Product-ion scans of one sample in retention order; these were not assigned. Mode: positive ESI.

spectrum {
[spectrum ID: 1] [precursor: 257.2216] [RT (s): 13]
m/z (Th)	int
98.980	0.64
196.918	0.64
215.138	1.00
240.148	0.64
257.222	1.00
}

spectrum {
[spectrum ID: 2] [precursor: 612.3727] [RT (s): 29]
m/z (Th)	int
357.067	0.32
612.368	1.00
612.379	0.48
}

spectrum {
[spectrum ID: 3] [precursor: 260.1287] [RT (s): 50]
m/z (Th)	int
88.115	0.05
113.060	0.10
177.058	0.10
188.070	0.10
200.972	0.10
242.110	0.10
242.114	0.25
242.119	0.30
243.113	0.10
243.210	0.15
243.263	0.05
260.128	1.00
}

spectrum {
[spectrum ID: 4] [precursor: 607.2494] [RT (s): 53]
m/z (Th)	int
84.077	0.04
308.851	0.04
309.114	0.08
309.186	0.04
309.221	0.04
316.692	0.04
321.120	0.04
368.175	0.04
451.818	0.04
485.003	0.04
514.318	0.04
519.039	0.04
607.253	1.00
}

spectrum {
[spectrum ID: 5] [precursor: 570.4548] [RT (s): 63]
m/z (Th)	int
242.276	0.05
315.250	0.05
371.223	0.11
422.839	0.05
448.753	0.05
508.833	0.05
509.889	0.05
510.789	0.05
512.217	0.05
529.133	0.05
553.018	0.05
553.327	0.05
553.397	0.05
553.423	0.11
570.451	0.55
570.457	1.00
}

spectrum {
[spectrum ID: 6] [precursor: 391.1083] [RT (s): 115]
m/z (Th)	int
71.084	0.13
71.089	0.08
113.136	0.08
149.018	0.42
149.023	1.00
149.027	0.46
167.028	0.13
167.031	0.38
167.035	0.25
167.048	0.08
261.143	0.13
279.150	0.21
279.155	0.17
279.159	0.21
}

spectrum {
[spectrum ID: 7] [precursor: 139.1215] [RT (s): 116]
m/z (Th)	int
81.956	0.05
81.966	0.05
96.069	0.05
97.073	0.11
97.077	0.11
97.080	0.11
97.087	0.11
97.987	0.05
97.991	0.11
111.077	0.05
139.121	0.83
139.124	1.00
}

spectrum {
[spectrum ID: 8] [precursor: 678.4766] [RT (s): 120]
m/z (Th)	int
317.250	0.05
323.192	0.05
327.202	0.05
454.178	0.05
494.253	0.05
494.297	0.05
502.932	0.05
510.853	0.05
512.774	0.05
515.324	0.05
535.294	0.05
544.506	0.05
594.417	0.05
618.065	0.05
618.234	0.05
634.816	0.05
661.436	0.11
678.466	0.99
678.477	1.00
678.485	0.99
}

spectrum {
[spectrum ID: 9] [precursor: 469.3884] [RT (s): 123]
m/z (Th)	int
102.128	0.50
335.295	0.50
451.296	1.00
469.386	1.00
}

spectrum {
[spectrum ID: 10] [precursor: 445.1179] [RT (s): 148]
m/z (Th)	int
59.063	0.64
341.019	1.00
429.086	0.64
445.119	1.00
}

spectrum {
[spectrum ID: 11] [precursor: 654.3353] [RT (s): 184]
m/z (Th)	int
637.272	0.13
637.279	0.25
637.286	0.29
637.293	0.50
637.300	0.58
637.318	0.50
654.330	1.00
654.337	0.50
}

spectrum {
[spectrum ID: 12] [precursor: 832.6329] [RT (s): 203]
m/z (Th)	int
482.350	0.03
832.629	1.00
832.642	0.63
}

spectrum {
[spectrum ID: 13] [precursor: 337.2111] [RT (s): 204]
m/z (Th)	int
59.062	0.42
59.075	0.10
337.207	0.62
337.212	1.00
}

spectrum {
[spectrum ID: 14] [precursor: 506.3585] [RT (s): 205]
m/z (Th)	int
88.121	0.05
104.102	0.05
128.953	0.05
309.810	0.05
365.310	0.05
388.240	0.05
402.010	0.05
402.225	0.05
402.259	0.05
405.237	0.05
418.036	0.05
421.159	0.05
465.211	0.09
506.354	0.76
506.361	1.00
}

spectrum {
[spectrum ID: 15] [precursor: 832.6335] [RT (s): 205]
m/z (Th)	int
147.942	0.03
810.405	0.03
815.598	0.03
830.042	0.07
832.633	1.00
832.645	0.86
}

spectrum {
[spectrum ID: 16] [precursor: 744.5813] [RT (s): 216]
m/z (Th)	int
357.328	0.03
692.435	0.03
700.885	0.03
727.572	0.03
744.580	1.00
744.588	1.00
}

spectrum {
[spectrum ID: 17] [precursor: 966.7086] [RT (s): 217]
m/z (Th)	int
906.522	0.11
922.974	0.11
966.700	0.50
966.709	1.00
966.722	0.50
}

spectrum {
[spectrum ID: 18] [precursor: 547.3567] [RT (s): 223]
m/z (Th)	int
101.114	0.05
184.071	0.05
192.106	0.05
487.212	0.05
487.268	0.05
488.276	0.09
489.260	0.05
489.329	0.05
502.892	0.05
503.168	0.05
508.312	0.05
516.375	0.05
524.351	0.09
524.374	0.19
547.352	1.00
547.362	0.71
}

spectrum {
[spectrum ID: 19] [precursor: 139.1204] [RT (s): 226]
m/z (Th)	int
56.060	0.05
56.966	0.05
79.959	0.05
95.091	0.05
97.038	0.05
97.070	0.10
97.075	0.20
97.989	0.05
97.991	0.10
98.001	0.05
98.997	0.05
109.076	0.05
139.121	1.00
139.124	0.75
}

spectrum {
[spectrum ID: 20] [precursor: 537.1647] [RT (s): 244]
m/z (Th)	int
281.054	0.06
282.054	0.06
416.023	0.06
504.088	0.13
504.110	0.16
520.132	0.10
520.138	0.10
537.163	1.00
537.170	0.73
}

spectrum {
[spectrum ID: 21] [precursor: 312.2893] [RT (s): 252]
m/z (Th)	int
183.139	0.06
197.154	0.06
199.165	0.06
245.217	0.06
263.227	0.10
263.237	0.16
295.234	0.10
295.253	0.13
295.258	0.19
312.290	1.00
}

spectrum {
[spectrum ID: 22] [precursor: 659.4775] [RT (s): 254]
m/z (Th)	int
650.967	0.06
657.954	0.04
659.470	1.00
659.477	0.77
}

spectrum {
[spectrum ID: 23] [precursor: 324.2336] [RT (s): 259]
m/z (Th)	int
59.059	0.08
146.060	0.15
149.025	0.23
205.083	0.38
279.148	0.31
279.155	0.46
286.330	0.08
306.289	0.08
307.069	0.08
307.163	0.08
307.198	0.08
307.215	0.08
307.242	0.15
324.235	1.00
}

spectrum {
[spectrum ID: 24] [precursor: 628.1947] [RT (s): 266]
m/z (Th)	int
223.061	0.11
241.071	0.17
371.090	0.28
371.096	0.28
371.101	0.39
371.109	0.67
445.113	0.22
445.128	0.22
577.119	0.17
593.155	0.11
628.189	1.00
}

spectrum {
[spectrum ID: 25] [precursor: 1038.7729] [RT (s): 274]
m/z (Th)	int
59.065	0.05
117.117	0.05
961.800	0.05
968.247	0.05
976.857	0.05
977.052	0.05
977.162	0.05
978.350	0.05
978.801	0.05
978.987	0.05
979.058	0.05
1038.761	1.00
1038.775	0.62
1038.784	0.86
}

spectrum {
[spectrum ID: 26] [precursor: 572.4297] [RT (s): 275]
m/z (Th)	int
59.053	0.06
563.905	0.11
563.931	0.24
572.428	0.82
572.435	1.00
}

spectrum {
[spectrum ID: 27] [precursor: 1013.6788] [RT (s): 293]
m/z (Th)	int
685.004	0.05
969.732	0.09
1013.671	0.72
1013.680	0.57
1013.694	1.00
}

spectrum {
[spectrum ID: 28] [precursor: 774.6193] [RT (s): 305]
m/z (Th)	int
59.063	0.04
382.245	0.04
441.461	0.04
652.933	0.04
655.058	0.04
668.755	0.04
668.864	0.04
670.630	0.04
686.393	0.04
686.926	0.04
689.740	0.04
691.778	0.04
711.407	0.04
713.541	0.04
714.194	0.04
757.577	0.09
774.611	1.00
774.623	0.82
}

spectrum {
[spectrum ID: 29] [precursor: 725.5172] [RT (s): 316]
m/z (Th)	int
346.120	0.20
725.517	1.00
725.524	1.00
}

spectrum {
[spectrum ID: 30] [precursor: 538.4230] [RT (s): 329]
m/z (Th)	int
281.051	0.16
282.052	0.16
505.077	0.16
521.114	0.25
538.418	0.50
538.424	1.00
538.431	0.41
}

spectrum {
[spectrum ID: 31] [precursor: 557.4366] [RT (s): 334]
m/z (Th)	int
89.058	0.04
224.751	0.04
433.046	0.04
433.782	0.04
436.785	0.04
437.084	0.04
557.434	0.65
557.441	1.00
}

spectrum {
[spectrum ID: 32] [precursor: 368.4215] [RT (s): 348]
m/z (Th)	int
59.060	0.04
88.116	0.09
271.135	0.04
281.208	0.04
284.146	0.04
284.204	0.04
286.885	0.04
297.146	0.04
305.198	0.04
310.264	0.04
310.911	0.04
351.236	0.09
368.420	1.00
368.425	0.96
}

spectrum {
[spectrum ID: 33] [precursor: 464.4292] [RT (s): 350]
m/z (Th)	int
74.096	0.17
74.101	0.22
447.115	0.33
447.393	0.61
447.402	0.67
447.408	0.67
464.428	1.00
}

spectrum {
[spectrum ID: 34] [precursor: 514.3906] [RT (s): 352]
m/z (Th)	int
59.066	0.12
497.375	0.24
505.874	0.24
514.385	1.00
514.395	0.88
}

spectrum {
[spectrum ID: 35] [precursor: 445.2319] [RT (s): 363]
m/z (Th)	int
59.059	0.15
59.068	0.25
429.075	0.15
429.089	0.15
445.227	1.00
445.236	0.85
}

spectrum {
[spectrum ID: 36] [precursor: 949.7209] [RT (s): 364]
m/z (Th)	int
563.130	0.05
627.881	0.05
755.925	0.05
763.640	0.05
829.783	0.05
836.055	0.05
837.015	0.05
840.985	0.05
845.683	0.05
856.763	0.05
861.825	0.05
875.236	0.05
875.717	0.05
887.598	0.05
949.714	1.00
949.727	0.55
}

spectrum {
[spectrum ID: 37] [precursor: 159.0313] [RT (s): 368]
m/z (Th)	int
54.986	0.04
54.993	0.09
98.972	0.50
98.974	1.00
98.977	0.63
159.029	0.27
159.035	0.22
}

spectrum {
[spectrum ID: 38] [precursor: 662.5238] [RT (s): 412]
m/z (Th)	int
133.085	0.04
184.073	0.09
185.075	0.04
188.103	0.04
442.979	0.04
449.192	0.04
451.477	0.04
496.790	0.04
498.846	0.04
503.872	0.04
513.871	0.04
556.741	0.04
556.928	0.04
585.117	0.04
586.280	0.04
600.241	0.04
600.969	0.04
662.518	1.00
662.529	0.59
}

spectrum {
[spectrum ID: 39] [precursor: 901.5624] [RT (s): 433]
m/z (Th)	int
623.497	0.18
624.489	0.41
624.507	0.64
624.517	0.52
624.524	0.29
884.513	0.35
884.526	0.47
884.559	0.41
901.558	1.00
901.571	0.94
}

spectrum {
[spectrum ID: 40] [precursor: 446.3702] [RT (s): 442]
m/z (Th)	int
59.059	0.16
59.063	0.25
428.363	0.16
446.375	1.00
}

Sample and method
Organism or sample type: Homo sapiens
Preparation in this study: Plasma lipid extraction; UPLC (ACQUITY H-Class) coupled to TripleTOF 5600 mass spectrometer.
Study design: Plasma lipidomics of women with cervical intraepithelial neoplasia grades 1 and 2/3, cervical cancer, and healthy controls. The study asks how plasma lipids change along progression from normal to precancer to cancer.
Sample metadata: clinical group: healthy control; material: plasma
Study: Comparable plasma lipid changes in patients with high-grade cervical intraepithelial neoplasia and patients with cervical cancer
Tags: Cervical cancer, Lipid metabolism
Accession: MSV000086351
